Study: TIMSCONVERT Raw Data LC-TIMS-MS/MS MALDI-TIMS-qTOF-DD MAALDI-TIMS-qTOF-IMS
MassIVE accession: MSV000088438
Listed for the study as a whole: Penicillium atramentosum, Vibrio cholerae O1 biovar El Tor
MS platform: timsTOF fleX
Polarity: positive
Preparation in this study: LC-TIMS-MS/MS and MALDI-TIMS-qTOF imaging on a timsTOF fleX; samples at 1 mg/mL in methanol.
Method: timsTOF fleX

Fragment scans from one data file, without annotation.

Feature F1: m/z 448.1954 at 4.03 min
349.116;999
348.110;716
349.119;679
417.179;679
388.181;497
349.122;411
347.108;379
348.115;379
348.112;371
108.059;359

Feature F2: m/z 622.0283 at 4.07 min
622.031;999
622.027;647
622.035;412
622.023;300
151.039;86
581.755;67
168.003;66
534.809;61
488.793;59
562.667;59

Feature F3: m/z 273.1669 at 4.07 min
273.169;999
273.166;518
273.164;183
173.054;169
117.917;156
107.051;144
251.087;144
189.010;138
132.907;118
190.915;118

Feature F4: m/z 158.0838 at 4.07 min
130.069;999
115.058;963
117.059;847
155.063;803
158.086;794
141.057;633
130.065;589
128.055;518
143.076;500
128.053;410

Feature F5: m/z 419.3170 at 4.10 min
149.026;999
313.208;525
295.199;354
295.193;269
149.022;230
305.250;230
295.190;171

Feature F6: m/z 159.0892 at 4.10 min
115.057;999
143.078;525
103.055;506
130.067;330
115.051;318
106.064;267
118.068;249
114.047;237
114.050;221
116.052;211

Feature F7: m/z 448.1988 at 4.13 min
349.119;999
417.183;986
348.115;816
349.122;692
348.112;670
348.110;658
388.178;588
349.113;502
348.107;461
350.123;458

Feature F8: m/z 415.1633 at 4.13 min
415.168;999
415.165;940
209.043;372
171.031;355
135.015;296
227.044;292
357.169;275
245.068;254
357.124;254
165.058;247

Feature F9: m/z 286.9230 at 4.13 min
204.890;999
204.892;525
222.906;519
204.896;400
204.894;383
171.035;338
227.066;332
245.001;312
105.067;309
131.004;304

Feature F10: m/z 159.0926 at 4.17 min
115.057;999
159.093;730
143.074;463
118.068;329
116.064;304
142.070;281
142.066;259
132.081;244
100.080;199
126.037;194

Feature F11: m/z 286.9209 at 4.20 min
227.061;999
228.062;632
111.073;362
209.052;362
148.901;358
171.035;358
245.078;336
166.026;323
119.016;318
245.071;314

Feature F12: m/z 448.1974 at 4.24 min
348.112;999
380.138;734
348.110;639
349.125;592
349.116;496
416.170;496
348.115;460
388.178;430
108.056;427
388.185;394

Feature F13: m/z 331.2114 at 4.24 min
331.210;999
331.213;480
331.207;471
331.216;130
212.943;80
123.014;79
97.065;78
186.832;71
291.051;69
248.830;66

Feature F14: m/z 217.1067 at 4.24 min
217.107;999
217.109;914
156.965;300
156.963;199
180.963;181
158.962;168
174.993;125
116.934;114
174.959;101
158.868;29

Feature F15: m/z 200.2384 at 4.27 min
200.241;999
200.239;745
200.243;435
200.236;270
200.245;167
200.160;45

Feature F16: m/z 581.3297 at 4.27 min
244.134;999
338.212;437
147.080;410
130.053;389
326.214;373
524.159;367
581.336;351
147.084;330
441.253;324
427.255;319

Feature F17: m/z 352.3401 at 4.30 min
311.315;999
352.341;500
311.318;377
329.326;272
125.133;193
313.312;186
352.344;182
99.065;144
141.111;142
181.197;137

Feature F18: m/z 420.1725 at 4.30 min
335.107;999
334.095;759
420.167;755
420.174;548
351.100;525
289.075;488
335.104;466
289.073;426
357.127;407
317.074;396

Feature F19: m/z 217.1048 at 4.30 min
217.107;999
156.963;559
126.035;448
147.094;428
217.105;407
153.939;296
135.944;230
96.995;181
139.953;41

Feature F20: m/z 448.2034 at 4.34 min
348.115;999
349.119;713
388.181;662
388.175;552
349.122;483
318.096;373
348.110;370
417.183;367
106.041;337
348.118;319

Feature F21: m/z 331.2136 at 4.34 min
331.213;999
331.210;473
331.216;310
97.993;134
287.983;121
143.049;97
289.963;96
268.960;93
147.965;92
164.989;91

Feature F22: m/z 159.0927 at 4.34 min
159.093;999
115.055;982
116.064;741
117.059;647
142.070;469
130.067;342
157.074;285
142.064;238
141.058;231
118.064;205

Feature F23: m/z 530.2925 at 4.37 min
229.159;999
229.154;840
230.150;765
530.298;765
530.295;611
155.086;552
262.046;527
217.140;472
181.125;398
360.192;383

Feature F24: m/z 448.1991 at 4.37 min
417.183;999
348.112;651
320.117;508
388.185;498
349.119;469
448.202;438
348.110;419
388.178;387
350.123;351
374.163;346

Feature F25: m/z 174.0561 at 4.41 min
174.058;999
101.041;663
174.055;464
174.060;410
101.039;207
174.053;190
101.042;186
146.065;148
156.965;122
131.087;120

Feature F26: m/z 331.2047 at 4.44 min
331.205;999
331.207;740
294.862;407
234.919;403
256.137;378
270.855;374
160.073;350
272.926;350
243.088;337
133.020;329

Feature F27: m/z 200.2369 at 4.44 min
200.241;999
200.243;379
200.239;262
200.234;125

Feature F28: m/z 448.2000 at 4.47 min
349.119;999
388.181;628
348.112;547
348.110;385
388.185;373
349.116;277
349.122;270
417.189;228
348.115;224
388.175;211

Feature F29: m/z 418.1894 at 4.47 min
333.102;999
333.100;434
333.105;427
119.026;313
350.126;279
156.044;239
349.119;230
200.066;212
333.097;199
349.122;185

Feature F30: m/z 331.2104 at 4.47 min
331.213;999
331.210;656
331.207;385
186.094;111
287.134;109
272.123;102
107.089;89
181.054;89
153.046;88
201.013;83

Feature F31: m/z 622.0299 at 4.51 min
622.031;999
622.035;511
622.039;467
622.027;347
543.712;78
540.676;70
524.723;54
563.690;53
522.745;51
534.732;47

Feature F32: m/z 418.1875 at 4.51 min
350.129;999
333.102;702
333.097;530
350.123;510
350.126;425
333.105;354
350.132;325
333.100;306
350.106;263
234.091;256

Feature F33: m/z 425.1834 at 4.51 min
394.170;999
394.167;667
394.164;416
127.050;365
341.753;365
404.108;319
425.183;315
143.063;294
357.115;290
127.053;269

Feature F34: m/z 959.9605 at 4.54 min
959.966;999
959.946;823
959.971;751
959.951;464
870.562;451
861.332;372
736.466;366
820.703;366
922.007;313
670.540;281

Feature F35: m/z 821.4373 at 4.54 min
821.442;999
170.135;610
821.446;594
127.089;484
704.918;484
679.091;468
215.142;428
596.789;396
385.245;388
170.137;349

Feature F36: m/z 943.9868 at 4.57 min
943.988;999
723.639;156
789.368;65
756.625;55
898.758;39

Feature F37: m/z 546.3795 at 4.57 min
229.156;999
246.136;404
111.083;387
103.079;382
230.157;369
155.080;352
529.360;343
529.363;339
546.379;295
468.937;282

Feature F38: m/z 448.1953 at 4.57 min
417.179;999
417.183;519
348.112;453
349.122;413
349.119;405
417.176;402
320.117;394
388.178;365
348.110;357
388.175;317

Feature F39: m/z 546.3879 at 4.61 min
229.159;999
229.154;842
230.162;739
230.160;480
98.062;412
256.120;366
342.185;332
352.247;327
133.091;323
229.156;319

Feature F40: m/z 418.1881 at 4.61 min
333.105;999
350.123;847
350.129;847
333.102;727
349.119;675
333.097;625
333.100;419
350.126;367
351.126;317
334.104;265

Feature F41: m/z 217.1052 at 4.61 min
217.107;999
217.105;594
128.073;152
200.031;149
118.925;147
116.934;135
158.960;105
117.060;49

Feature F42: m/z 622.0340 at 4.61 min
622.027;999
622.039;373
559.406;180
168.003;175
565.662;139
519.682;102
548.831;102
232.990;71
563.754;52

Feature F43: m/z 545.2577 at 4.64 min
229.156;999
229.159;909
98.064;779
230.157;553
98.062;503
126.058;494
98.061;422
245.128;294
103.078;292
529.367;259

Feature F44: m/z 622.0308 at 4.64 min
622.031;999
622.035;873
622.023;384
622.027;380
248.920;140
125.994;110
438.843;87
543.727;85
557.834;84
516.668;77

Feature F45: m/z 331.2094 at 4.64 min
331.210;999
331.213;836
331.207;206
194.895;72
194.015;68
145.102;66
246.818;66
232.858;65
254.841;64
111.986;62

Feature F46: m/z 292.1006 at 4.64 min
101.061;999
101.058;535
203.082;433
275.082;352
275.087;352
229.075;348
101.063;343
165.064;339
98.978;326
134.944;277

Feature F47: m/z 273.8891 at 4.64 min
116.924;999
134.946;986
211.070;885
192.914;670
233.017;329
169.102;316

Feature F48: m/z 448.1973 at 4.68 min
348.112;999
348.110;900
417.186;787
349.119;748
388.175;593
108.059;590
417.196;533
108.056;501
388.185;494
316.087;484

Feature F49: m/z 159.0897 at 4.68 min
115.057;999
159.093;964
159.089;410
142.070;398
130.065;338
116.059;335
130.067;319
130.071;310
157.080;307
130.069;276

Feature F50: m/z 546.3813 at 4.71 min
98.061;999
229.159;961
103.078;458
415.174;437
261.136;400
476.162;383
530.353;358
396.265;304
229.156;300
229.164;287

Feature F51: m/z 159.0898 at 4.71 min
159.093;999
115.055;955
130.065;559
130.069;556
103.054;432
141.058;416
142.066;318
130.071;298
140.052;263
115.057;244

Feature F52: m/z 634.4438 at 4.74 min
634.440;999
634.444;596
617.417;454
634.448;441
147.103;261
101.060;259
205.152;246
103.076;230
151.133;230
408.191;227

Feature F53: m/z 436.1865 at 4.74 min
404.169;999
405.173;245
335.098;95
405.179;90
403.162;71
290.081;55
336.106;54
108.056;46
334.092;45
335.090;44

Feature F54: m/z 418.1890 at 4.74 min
333.102;999
350.129;875
403.168;800
333.108;453
350.126;439
333.100;404
403.162;370
333.097;364
403.165;361
403.156;335

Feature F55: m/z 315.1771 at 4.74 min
315.177;999
315.180;915
214.921;357
171.058;221
119.050;213
140.918;175
121.022;161
254.831;145
175.041;138
234.905;138

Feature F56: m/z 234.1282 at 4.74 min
234.130;999
234.128;309
157.090;130
142.066;117
157.092;103
157.088;88
115.057;76
143.076;66
143.074;65
157.094;65

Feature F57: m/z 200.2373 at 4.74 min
200.239;999
200.241;692
200.236;212
116.146;196
116.147;70
159.995;56
116.071;25

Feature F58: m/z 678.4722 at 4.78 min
678.465;999
678.469;418
103.076;373
147.096;324
129.096;296
201.114;283
147.105;273
103.081;260
619.106;241
645.349;231

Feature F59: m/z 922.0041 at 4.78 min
922.016;999
922.007;679
922.012;475
705.513;55
804.505;54
764.351;44
883.624;39
815.948;36
138.908;13

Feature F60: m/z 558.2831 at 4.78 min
229.156;999
229.159;848
229.152;388
155.082;296
230.157;224
229.154;161
117.088;158
229.161;158
155.084;153
230.162;137
